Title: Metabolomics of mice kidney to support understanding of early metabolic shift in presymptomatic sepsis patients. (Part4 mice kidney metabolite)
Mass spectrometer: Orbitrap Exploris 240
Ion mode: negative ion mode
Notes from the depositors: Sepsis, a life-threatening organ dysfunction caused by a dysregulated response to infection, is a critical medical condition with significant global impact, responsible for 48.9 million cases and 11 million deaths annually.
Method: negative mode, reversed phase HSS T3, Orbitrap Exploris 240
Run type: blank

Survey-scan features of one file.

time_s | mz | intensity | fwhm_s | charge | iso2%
466 | 166.051 | 2.6e4 | 4 | - | -
466 | 488.779 | 2.5e4 | 10 | - | -
466 | 462.805 | 7.6e4 | 62 | - | -
466 | 327.164 | 4.3e4 | 6 | - | -
466 | 588.898 | 2.7e4 | 32 | - | -
467 | 253.144 | 1.0e5 | 3 | - | -
467 | 209.155 | 4.2e4 | 3 | - | -
467 | 617.767 | 3.2e4 | 34 | - | -
467 | 312.172 | 3.0e4 | 22 | - | -
468 | 325.907 | 4.2e4 | 43 | - | -
468 | 426.829 | 3.4e4 | 52 | - | -
468 | 462.877 | 9.3e4 | 51 | - | -
468 | 193.087 | 7.3e4 | 3 | - | -
468 | 384.935 | 7.0e4 | 46 | - | -
468 | 452.923 | 6.0e4 | 58 | - | -
468 | 205.883 | 3.6e4 | 11 | - | -
468 | 318.798 | 3.3e4 | 42 | - | -
468 | 672.779 | 3.2e4 | 23 | - | -
468 | 669.749 | 2.9e4 | 12 | - | -
469 | 309.171 | 7.2e4 | 3 | - | -
469 | 520.910 | 4.9e4 | 40 | - | -
469 | 598.854 | 4.7e4 | 19 | - | -
469 | 175.962 | 3.2e4 | 17 | - | -
469 | 186.934 | 2.9e4 | 34 | - | -
469 | 121.913 | 2.6e4 | 3 | - | -
469 | 598.779 | 2.6e4 | 7 | - | -
470 | 396.891 | 9.7e4 | 86 | - | -
470 | 381.987 | 9.5e4 | 3 | - | -
470 | 173.118 | 6.1e4 | 3 | - | -
470 | 451.969 | 5.7e4 | 3 | - | -
470 | 339.807 | 4.2e4 | 59 | - | -
470 | 507.876 | 3.8e4 | 21 | - | -
470 | 338.874 | 3.1e4 | 20 | - | -
470 | 744.784 | 3.1e4 | 10 | - | -
470 | 339.163 | 2.9e4 | 3 | - | -
470 | 333.865 | 2.8e4 | 6 | - | -
470 | 256.921 | 2.8e4 | 37 | - | -
470 | 481.206 | 6.5e4 | 2 | - | -
470 | 756.740 | 3.6e4 | 14 | - | -
470 | 141.913 | 3.3e4 | 11 | - | -
470 | 171.879 | 3.1e4 | 10 | - | -
471 | 328.904 | 8.6e4 | 85 | - | -
471 | 229.145 | 8.3e4 | 3 | - | -
471 | 312.836 | 6.0e4 | 5 | - | -
471 | 176.875 | 4.7e4 | 8 | - | -
471 | 446.161 | 4.6e4 | 12 | - | -
471 | 165.894 | 4.3e4 | 8 | - | -
471 | 86.947 | 4.2e4 | 26 | - | -
471 | 260.917 | 4.2e4 | 37 | - | -
471 | 201.867 | 4.2e4 | 10 | - | -
471 | 222.841 | 4.0e4 | 7 | - | -
471 | 209.923 | 4.0e4 | 16 | - | -
471 | 88.933 | 4.0e4 | 16 | - | -
471 | 355.158 | 3.7e4 | 13 | - | -
471 | 199.851 | 3.7e4 | 7 | - | -
471 | 136.892 | 3.5e4 | 11 | - | -
471 | 494.816 | 3.1e4 | 21 | - | -
471 | 263.866 | 3.1e4 | 41 | - | -
471 | 295.881 | 2.9e4 | 11 | - | -
471 | 215.934 | 2.8e4 | 5 | - | -
471 | 131.935 | 2.7e4 | 45 | - | -
472 | 315.229 | 6.0e4 | 3 | - | -
472 | 610.809 | 5.0e4 | 60 | - | -
472 | 266.919 | 4.0e4 | 25 | - | -
472 | 330.899 | 3.9e4 | 60 | - | -
472 | 161.894 | 3.4e4 | 12 | - | -
472 | 309.857 | 2.9e4 | 5 | - | -
472 | 227.129 | 6.2e4 | 3 | - | -
472 | 478.777 | 5.1e4 | 116 | - | -
472 | 657.749 | 3.5e4 | 22 | - | -
472 | 390.872 | 3.4e4 | 33 | - | -
472 | 106.944 | 2.9e4 | 18 | - | -
472 | 350.858 | 2.8e4 | 5 | - | -
472 | 348.839 | 2.8e4 | 9 | - | -
472 | 612.806 | 2.6e4 | 5 | - | -
473 | 608.809 | 1.0e5 | 59 | - | -
473 | 542.822 | 8.1e4 | 85 | - | -
473 | 367.213 | 4.2e4 | 3 | - | -
473 | 281.902 | 4.1e4 | 12 | - | -
473 | 660.823 | 3.9e4 | 24 | - | -
473 | 464.880 | 3.2e4 | 5 | - | -
473 | 178.904 | 3.2e4 | 26 | - | -
473 | 165.844 | 3.0e4 | 9 | - | -
473 | 209.919 | 3.0e4 | 5 | - | -
473 | 594.837 | 2.9e4 | 15 | - | -
473 | 403.849 | 2.8e4 | 5 | - | -
473 | 171.886 | 2.6e4 | 4 | - | -
474 | 315.181 | 8.5e4 | 3 | - | -
474 | 238.858 | 3.8e4 | 9 | - | -
474 | 297.925 | 3.4e4 | 17 | - | -
474 | 532.866 | 3.0e4 | 4 | - | -
474 | 539.825 | 2.6e4 | 43 | - | -
474 | 133.907 | 1.1e5 | 14 | - | -
474 | 393.894 | 6.2e4 | 36 | - | -
474 | 224.908 | 4.9e4 | 3 | - | -
474 | 237.873 | 4.4e4 | 9 | - | -
474 | 505.801 | 4.0e4 | 15 | - | -
474 | 283.856 | 3.3e4 | 7 | - | -
474 | 222.901 | 3.3e4 | 10 | - | -
474 | 256.867 | 3.0e4 | 14 | - | -
474 | 270.971 | 2.9e4 | 12 | - | -
474 | 93.909 | 2.8e4 | 14 | - | -
474 | 121.923 | 2.7e4 | 5 | - | -
475 | 223.902 | 8.6e4 | 18 | - | -
475 | 676.797 | 6.3e4 | 57 | - | -
475 | 411.881 | 5.5e4 | 43 | - | -
475 | 341.179 | 4.2e4 | 4 | - | -
475 | 302.912 | 4.1e4 | 7 | - | -
475 | 624.754 | 3.5e4 | 30 | - | -
475 | 259.872 | 3.3e4 | 7 | - | -
475 | 474.193 | 3.3e4 | 9 | - | -
475 | 147.942 | 3.3e4 | 26 | - | -
475 | 289.895 | 3.2e4 | 11 | - | -
475 | 190.888 | 3.0e4 | 6 | - | -
475 | 204.018 | 3.0e4 | 5 | - | -
475 | 474.781 | 3.0e4 | 65 | - | -
475 | 214.926 | 2.8e4 | 34 | - | -
475 | 269.877 | 2.7e4 | 9 | - | -
475 | 126.905 | 2.5e4 | 5 | - | -
476 | 582.881 | 3.5e4 | 19 | - | -
476 | 206.855 | 3.3e4 | 10 | - | -
476 | 686.752 | 7.9e4 | 73 | - | -
476 | 544.818 | 4.1e4 | 65 | - | -
476 | 170.910 | 2.8e4 | 14 | - | -
476 | 654.805 | 2.8e4 | 16 | - | -
477 | 344.864 | 4.3e4 | 9 | - | -
477 | 199.887 | 3.4e4 | 29 | - | -
477 | 305.870 | 3.3e4 | 27 | - | -
477 | 130.984 | 3.2e4 | 43 | - | -
477 | 557.814 | 2.9e4 | 5 | - | -
477 | 343.893 | 2.9e4 | 36 | - | -
477 | 455.088 | 1.2e5 | 3 | - | -
477 | 497.139 | 1.2e5 | 3 | - | -
477 | 203.087 | 1.1e5 | 5 | - | -
477 | 383.072 | 8.9e4 | 3 | - | -
477 | 530.866 | 7.8e4 | 57 | - | -
477 | 665.051 | 6.1e4 | 3 | - | -
477 | 100.953 | 2.9e4 | 10 | - | -
477 | 131.935 | 2.7e4 | 5 | - | -
477 | 112.980 | 2.6e4 | 7 | - | -
477 | 179.903 | 2.6e4 | 9 | - | -
478 | 678.245 | 1.3e5 | 3 | - | -
478 | 239.067 | 1.3e5 | 3 | - | -
478 | 675.006 | 1.3e5 | 3 | - | -
478 | 356.171 | 1.2e5 | 3 | - | -
478 | 422.034 | 1.2e5 | 3 | - | -
478 | 309.172 | 1.0e5 | 3 | - | -
478 | 496.057 | 7.5e4 | 3 | - | -
478 | 416.045 | 6.3e4 | 3 | - | -
478 | 203.074 | 3.9e4 | 8 | - | -
478 | 147.939 | 3.4e4 | 31 | - | -
478 | 178.911 | 3.2e4 | 10 | - | -
478 | 248.922 | 2.9e4 | 8 | - | -
478 | 488.808 | 2.8e4 | 7 | - | -
479 | 435.206 | 7.9e4 | 4 | - | -
479 | 446.906 | 8.7e4 | 9 | - | -
479 | 316.875 | 7.5e4 | 61 | - | -
479 | 297.827 | 6.7e4 | 65 | - | -
479 | 191.932 | 5.0e4 | 37 | - | -
479 | 398.887 | 4.0e4 | 77 | - | -
479 | 678.797 | 3.6e4 | 44 | - | -
479 | 159.947 | 3.0e4 | 7 | - | -
481 | 195.139 | 1.2e5 | 3 | - | -
481 | 539.825 | 3.2e4 | 11 | - | -
481 | 550.799 | 2.9e4 | 7 | - | -
481 | 321.872 | 2.9e4 | 14 | - | -
481 | 375.843 | 6.3e4 | 65 | - | -
481 | 358.841 | 4.8e4 | 78 | - | -
481 | 120.908 | 4.0e4 | 24 | - | -
481 | 214.051 | 3.8e4 | 3 | - | -
481 | 766.695 | 3.4e4 | 3 | - | -
481 | 738.767 | 3.3e4 | 12 | - | -
481 | 324.908 | 3.0e4 | 40 | - | -
481 | 222.841 | 2.9e4 | 9 | - | -
481 | 172.909 | 2.5e4 | 3 | - | -
482 | 312.172 | 3.8e4 | 18 | - | -
482 | 162.934 | 3.4e4 | 9 | - | -
482 | 176.949 | 3.1e4 | 5 | - | -
482 | 102.942 | 2.7e4 | 5 | - | -
482 | 437.222 | 2.6e4 | 3 | - | -
483 | 194.082 | 8.9e4 | 3 | - | -
483 | 294.954 | 5.2e4 | 78 | - | -
483 | 342.854 | 4.2e4 | 34 | - | -
483 | 204.897 | 2.5e4 | 9 | - | -
483 | 325.833 | 6.1e4 | 64 | - | -
483 | 209.922 | 5.6e4 | 7 | - | -
483 | 308.864 | 3.9e4 | 28 | - | -
483 | 290.890 | 3.2e4 | 7 | - | -
483 | 403.849 | 3.1e4 | 6 | - | -
483 | 437.814 | 3.0e4 | 5 | - | -
483 | 517.779 | 2.9e4 | 12 | - | -
483 | 288.936 | 2.7e4 | 8 | - | -
483 | 173.876 | 2.7e4 | 5 | - | -
484 | 186.853 | 3.4e4 | 7 | - | -
484 | 256.921 | 3.0e4 | 10 | - | -
484 | 672.781 | 2.5e4 | 3 | - | -
485 | 487.994 | 5.9e4 | 4 | - | -
485 | 622.761 | 5.2e4 | 23 | - | -
485 | 257.919 | 4.5e4 | 64 | - | -
485 | 744.784 | 3.5e4 | 9 | - | -
485 | 100.953 | 3.3e4 | 3 | - | -
485 | 84.991 | 3.3e4 | 7 | - | -
485 | 147.942 | 3.1e4 | 11 | - | -
485 | 149.003 | 2.5e4 | 6 | - | -
485 | 601.323 | 8.2e4 | 3 | - | -
485 | 357.922 | 3.2e4 | 11 | - | -
485 | 624.707 | 3.2e4 | 44 | - | -
485 | 538.801 | 3.0e4 | 13 | - | -
485 | 793.691 | 2.8e4 | 12 | - | -
486 | 172.894 | 4.7e4 | 16 | - | -
486 | 186.934 | 2.9e4 | 14 | - | -
487 | 227.165 | 1.2e5 | 3 | - | -
487 | 362.049 | 1.1e5 | 3 | - | -
487 | 369.986 | 9.7e4 | 3 | - | -
487 | 309.172 | 5.9e4 | 3 | - | -
487 | 418.093 | 3.7e4 | 3 | - | -
487 | 130.984 | 2.9e4 | 6 | - | -
487 | 233.890 | 2.8e4 | 13 | - | -
487 | 102.932 | 1.2e5 | 4 | - | -
487 | 219.951 | 1.1e5 | 12 | - | -
487 | 394.085 | 5.5e4 | 3 | - | -
487 | 527.806 | 5.5e4 | 6 | - | -
487 | 673.742 | 4.7e4 | 9 | - | -
487 | 262.858 | 4.4e4 | 18 | - | -
487 | 141.936 | 3.0e4 | 9 | - | -
488 | 489.825 | 3.8e4 | 24 | - | -
488 | 270.971 | 3.1e4 | 10 | - | -
489 | 592.836 | 6.9e4 | 64 | - | -
489 | 75.009 | 3.1e4 | 14 | - | -
489 | 248.922 | 2.7e4 | 8 | - | -
489 | 582.881 | 4.6e4 | 45 | - | -
489 | 171.886 | 4.6e4 | 42 | - | -
489 | 178.904 | 3.9e4 | 32 | - | -
489 | 175.910 | 3.3e4 | 16 | - | -
489 | 306.908 | 3.2e4 | 12 | - | -
489 | 365.884 | 3.1e4 | 14 | - | -
490 | 488.828 | 1.1e5 | 12 | - | -
490 | 792.690 | 8.9e4 | 68 | - | -
490 | 439.888 | 7.4e4 | 76 | - | -
490 | 556.816 | 5.5e4 | 41 | - | -
490 | 235.827 | 4.7e4 | 24 | - | -
490 | 690.749 | 3.6e4 | 8 | - | -
490 | 285.853 | 3.3e4 | 15 | - | -
490 | 187.098 | 3.0e4 | 3 | - | -
490 | 135.895 | 2.6e4 | 7 | - | -
490 | 630.764 | 2.5e4 | 13 | - | -
491 | 468.817 | 3.3e4 | 9 | - | -
491 | 474.781 | 3.2e4 | 14 | - | -
491 | 355.850 | 2.9e4 | 9 | - | -
491 | 488.808 | 2.7e4 | 10 | - | -
491 | 312.836 | 6.0e4 | 7 | - | -
491 | 295.137 | 5.3e4 | 5 | - | -
491 | 586.818 | 4.7e4 | 63 | - | -
491 | 131.935 | 3.9e4 | 18 | - | -
491 | 114.949 | 3.3e4 | 7 | - | -
491 | 186.114 | 3.0e4 | 20 | - | -
491 | 672.780 | 2.9e4 | 4 | - | -
492 | 476.830 | 5.4e4 | 48 | - | -
492 | 124.891 | 2.9e4 | 15 | - | -
492 | 177.952 | 2.7e4 | 13 | - | -
492 | 588.898 | 2.6e4 | 9 | - | -
493 | 191.860 | 7.7e4 | 47 | - | -
493 | 619.766 | 4.3e4 | 36 | - | -
493 | 573.789 | 3.8e4 | 11 | - | -
493 | 616.766 | 3.6e4 | 6 | - | -
493 | 327.831 | 3.4e4 | 38 | - | -
493 | 517.779 | 2.6e4 | 9 | - | -
493 | 471.837 | 5.7e4 | 47 | - | -
493 | 486.786 | 4.4e4 | 82 | - | -
493 | 214.926 | 3.4e4 | 7 | - | -
493 | 654.806 | 3.2e4 | 22 | - | -
493 | 261.881 | 2.8e4 | 5 | - | -
493 | 236.879 | 2.5e4 | 5 | - | -
494 | 304.908 | 1.1e5 | 45 | - | -
494 | 362.941 | 6.0e4 | 44 | - | -
494 | 222.901 | 4.4e4 | 46 | - | -
494 | 679.705 | 3.3e4 | 20 | - | -
494 | 102.957 | 3.3e4 | 40 | - | -
494 | 216.871 | 3.0e4 | 10 | - | -
494 | 251.938 | 2.9e4 | 6 | - | -
494 | 221.842 | 2.8e4 | 8 | - | -
494 | 408.843 | 2.7e4 | 3 | - | -
494 | 414.851 | 2.6e4 | 4 | - | -
494 | 187.873 | 2.6e4 | 12 | - | -
495 | 223.901 | 9.9e4 | 21 | - | -
495 | 219.951 | 9.8e4 | 8 | - | -
495 | 473.836 | 7.3e4 | 75 | - | -
495 | 353.849 | 6.2e4 | 49 | - | -
495 | 526.851 | 6.0e4 | 35 | - | -
495 | 556.764 | 5.1e4 | 13 | - | -
495 | 278.890 | 4.1e4 | 46 | - | -
495 | 223.951 | 3.7e4 | 32 | - | -
495 | 530.792 | 3.4e4 | 15 | - | -
495 | 766.696 | 3.1e4 | 5 | - | -
495 | 132.923 | 3.1e4 | 7 | - | -
495 | 191.937 | 3.0e4 | 5 | - | -
495 | 147.939 | 2.9e4 | 11 | - | -
495 | 173.876 | 2.8e4 | 7 | - | -
495 | 455.786 | 2.6e4 | 6 | - | -
495 | 207.968 | 5.7e4 | 41 | - | -
495 | 237.931 | 4.9e4 | 47 | - | -
495 | 210.867 | 4.8e4 | 36 | - | -
496 | 225.799 | 4.4e4 | 26 | - | -
496 | 136.906 | 3.1e4 | 37 | - | -
496 | 519.778 | 3.0e4 | 9 | - | -
497 | 470.979 | 1.1e5 | 3 | - | -
497 | 205.014 | 5.8e4 | 53 | - | -
497 | 164.836 | 5.3e4 | 50 | - | -
497 | 536.805 | 5.2e4 | 42 | - | -
497 | 216.883 | 4.8e4 | 56 | - | -
497 | 199.887 | 4.6e4 | 15 | - | -
497 | 263.866 | 4.5e4 | 44 | - | -
497 | 160.977 | 4.5e4 | 32 | - | -
497 | 172.894 | 3.6e4 | 9 | - | -
497 | 179.903 | 3.2e4 | 5 | - | -
497 | 321.872 | 3.1e4 | 7 | - | -
497 | 394.818 | 2.6e4 | 6 | - | -
497 | 129.976 | 9.4e4 | 60 | - | -
497 | 602.792 | 7.6e4 | 62 | - | -
497 | 318.798 | 3.4e4 | 14 | - | -
497 | 617.767 | 2.8e4 | 3 | - | -
498 | 524.849 | 9.6e4 | 71 | - | -
498 | 464.803 | 4.1e4 | 73 | - | -
498 | 134.047 | 3.5e4 | 11 | - | -
498 | 172.909 | 3.0e4 | 11 | - | -
498 | 218.952 | 3.0e4 | 18 | - | -
498 | 177.952 | 2.6e4 | 4 | - | -
499 | 316.948 | 1.2e5 | 87 | - | -
499 | 210.884 | 6.8e4 | 36 | - | -
499 | 604.793 | 4.3e4 | 36 | - | -
499 | 728.811 | 3.0e4 | 5 | - | -
499 | 744.785 | 2.9e4 | 7 | - | -
499 | 105.017 | 2.5e4 | 14 | - | -
499 | 378.918 | 1.2e5 | 73 | - | -
499 | 620.763 | 1.0e5 | 85 | - | -
499 | 302.874 | 3.4e4 | 32 | - | -
499 | 224.909 | 3.4e4 | 28 | - | -
499 | 232.840 | 3.3e4 | 5 | - | -
499 | 159.887 | 2.9e4 | 6 | - | -
499 | 152.978 | 2.9e4 | 7 | - | -
499 | 292.883 | 2.7e4 | 5 | - | -
500 | 206.855 | 4.2e4 | 19 | - | -
500 | 343.212 | 4.2e4 | 3 | - | -
500 | 175.910 | 3.5e4 | 9 | - | -
500 | 185.875 | 2.8e4 | 5 | - | -
500 | 474.781 | 3.7e4 | 26 | - | -
500 | 672.781 | 3.3e4 | 4 | - | -
500 | 218.817 | 3.2e4 | 7 | - | -
500 | 206.966 | 2.8e4 | 5 | - | -
500 | 403.849 | 2.7e4 | 6 | - | -
501 | 443.831 | 1.3e5 | 71 | - | -
501 | 233.861 | 7.8e4 | 47 | - | -
501 | 119.033 | 3.3e4 | 5 | - | -
501 | 306.859 | 3.1e4 | 7 | - | -
501 | 305.870 | 3.0e4 | 5 | - | -
501 | 87.009 | 2.7e4 | 7 | - | -
502 | 293.885 | 9.9e4 | 47 | - | -
502 | 312.837 | 7.6e4 | 3 | - | -
502 | 176.875 | 6.6e4 | 14 | - | -
502 | 385.164 | 6.5e4 | 4 | - | -
502 | 143.914 | 5.4e4 | 38 | - | -
502 | 142.929 | 5.1e4 | 49 | - | -
502 | 165.894 | 5.1e4 | 46 | - | -
502 | 496.790 | 4.2e4 | 27 | - | -
502 | 115.903 | 4.2e4 | 19 | - | -
502 | 178.911 | 4.0e4 | 42 | - | -
502 | 190.888 | 3.7e4 | 9 | - | -
502 | 197.924 | 3.6e4 | 28 | - | -
502 | 136.984 | 3.6e4 | 46 | - | -
502 | 114.949 | 3.6e4 | 17 | - | -
502 | 343.893 | 2.8e4 | 23 | - | -
502 | 126.905 | 2.6e4 | 5 | - | -
502 | 180.906 | 9.5e4 | 47 | - | -
502 | 514.893 | 6.9e4 | 50 | - | -
502 | 480.811 | 4.9e4 | 29 | - | -
502 | 410.812 | 4.9e4 | 60 | - | -
502 | 669.749 | 3.4e4 | 28 | - | -
502 | 135.895 | 3.3e4 | 7 | - | -
502 | 209.919 | 3.2e4 | 5 | - | -
502 | 203.074 | 3.2e4 | 16 | - | -
502 | 350.858 | 3.2e4 | 11 | - | -
503 | 223.900 | 1.0e5 | 20 | - | -
503 | 554.719 | 7.0e4 | 29 | - | -
503 | 125.899 | 6.6e4 | 49 | - | -
503 | 245.887 | 6.4e4 | 61 | - | -
503 | 141.913 | 5.0e4 | 36 | - | -
503 | 464.880 | 3.6e4 | 22 | - | -
503 | 390.873 | 3.6e4 | 30 | - | -
503 | 426.829 | 3.4e4 | 46 | - | -
503 | 276.896 | 3.1e4 | 11 | - | -
503 | 654.721 | 2.7e4 | 5 | - | -
504 | 271.929 | 7.1e4 | 67 | - | -
504 | 470.838 | 6.5e4 | 81 | - | -
504 | 136.902 | 5.8e4 | 39 | - | -
504 | 622.707 | 4.9e4 | 49 | - | -
504 | 342.854 | 4.3e4 | 17 | - | -
504 | 738.767 | 4.2e4 | 40 | - | -
504 | 624.707 | 4.0e4 | 16 | - | -
504 | 294.869 | 3.9e4 | 104 | - | -
504 | 176.949 | 3.6e4 | 7 | - | -
